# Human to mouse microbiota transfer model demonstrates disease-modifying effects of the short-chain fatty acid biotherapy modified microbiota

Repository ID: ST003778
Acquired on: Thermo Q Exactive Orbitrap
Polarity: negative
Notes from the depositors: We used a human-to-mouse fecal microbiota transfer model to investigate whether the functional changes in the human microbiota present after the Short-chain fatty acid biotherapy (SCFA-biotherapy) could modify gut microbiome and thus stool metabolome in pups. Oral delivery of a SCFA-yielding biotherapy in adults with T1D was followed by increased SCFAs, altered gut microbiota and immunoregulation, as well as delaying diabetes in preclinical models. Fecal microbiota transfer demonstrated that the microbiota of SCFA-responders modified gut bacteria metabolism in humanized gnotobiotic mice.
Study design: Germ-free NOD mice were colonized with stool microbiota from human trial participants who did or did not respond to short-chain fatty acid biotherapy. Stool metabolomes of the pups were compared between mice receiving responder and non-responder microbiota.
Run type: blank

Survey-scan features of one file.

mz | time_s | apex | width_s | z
840.696 | 829 | 9.0e4 | 54 | -
100.998 | 829 | 7.9e4 | 10 | -
765.725 | 829 | 6.0e4 | 22 | -
537.828 | 829 | 5.5e4 | 7 | -
250.145 | 829 | 4.4e4 | 10 | -
184.961 | 829 | 3.8e4 | 7 | -
659.761 | 830 | 7.3e4 | 43 | -
757.739 | 830 | 6.1e4 | 7 | -
134.973 | 830 | 5.4e4 | 49 | -
630.787 | 830 | 4.3e4 | 11 | -
390.372 | 830 | 3.9e4 | 8 | -
168.962 | 830 | 3.8e4 | 9 | -
874.692 | 830 | 7.3e4 | 17 | -
100.978 | 830 | 6.6e4 | 6 | -
212.835 | 830 | 4.1e4 | 27 | -
679.760 | 831 | 6.4e4 | 30 | -
524.828 | 832 | 6.5e4 | 57 | -
743.738 | 832 | 6.4e4 | 23 | -
694.761 | 832 | 5.4e4 | 21 | -
171.139 | 832 | 3.9e4 | 11 | -
120.949 | 832 | 3.8e4 | 11 | -
131.035 | 832 | 3.6e4 | 7 | -
598.792 | 833 | 1.0e5 | 21 | -
373.883 | 833 | 8.4e4 | 27 | -
277.217 | 833 | 6.3e4 | 60 | -
714.749 | 833 | 6.2e4 | 30 | -
320.902 | 833 | 5.5e4 | 17 | -
461.837 | 833 | 4.3e4 | 11 | -
235.954 | 833 | 4.2e4 | 8 | -
221.082 | 833 | 4.1e4 | 7 | -
712.742 | 834 | 9.3e4 | 48 | -
100.976 | 834 | 6.4e4 | 23 | -
758.750 | 834 | 5.0e4 | 7 | -
410.368 | 834 | 4.4e4 | 13 | -
288.195 | 834 | 4.3e4 | 18 | -
652.787 | 835 | 8.9e4 | 21 | -
481.841 | 835 | 7.7e4 | 11 | -
946.659 | 835 | 6.5e4 | 27 | -
251.421 | 835 | 4.4e4 | 12 | -
521.810 | 835 | 4.2e4 | 12 | -
